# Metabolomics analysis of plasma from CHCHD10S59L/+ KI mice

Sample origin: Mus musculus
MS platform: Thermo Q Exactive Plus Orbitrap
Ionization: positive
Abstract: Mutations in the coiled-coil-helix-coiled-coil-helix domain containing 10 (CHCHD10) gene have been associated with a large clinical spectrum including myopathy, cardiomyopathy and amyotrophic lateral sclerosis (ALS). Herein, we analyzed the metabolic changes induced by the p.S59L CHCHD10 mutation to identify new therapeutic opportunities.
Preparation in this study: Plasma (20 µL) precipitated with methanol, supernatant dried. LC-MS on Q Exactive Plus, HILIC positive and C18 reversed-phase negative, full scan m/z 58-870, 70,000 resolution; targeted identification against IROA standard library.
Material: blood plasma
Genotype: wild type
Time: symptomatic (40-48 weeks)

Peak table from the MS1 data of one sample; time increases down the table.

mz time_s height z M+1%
325.249 648 4.1e5 - -
167.082 648 5.1e5 1 11
61.041 648 6.2e5 - -
204.124 648 5.9e5 - -
81.046 648 5.9e5 - -
111.056 648 4.4e5 - -
99.056 648 3.6e5 - -
97.040 648 3.3e5 - -
141.066 648 3.2e5 - -
61.041 649 5.9e5 - -
230.151 650 3.1e5 1 13
86.061 650 9.3e5 - -
694.432 650 3.5e5 1 40
477.309 653 4.2e5 - -
513.155 653 3.8e5 1 28
178.087 654 5.3e5 - -
138.055 655 5.4e5 1 7
204.124 655 5.3e5 - -
111.056 655 4.8e5 - -
229.119 655 6.6e5 1 12
185.129 655 3.0e5 1 14
614.348 656 1.6e6 2 65
533.371 656 3.7e5 1 33
112.076 658 4.9e5 1 8
550.316 659 9.4e5 1 29
455.140 659 1.0e6 1 22
309.130 659 4.0e5 - -
680.416 659 3.8e5 1 46
524.300 659 3.5e5 1 30
229.155 660 2.1e6 1 13
482.253 660 1.3e6 1 27
556.399 660 7.8e5 1 41
258.146 660 3.4e5 - -
351.192 660 3.2e5 1 22
566.311 660 1.3e6 1 28
83.061 660 1.1e6 - -
616.327 660 5.1e5 1 40
584.068 660 3.6e5 1 36
132.077 660 2.1e6 1 4
144.102 660 1.7e6 - -
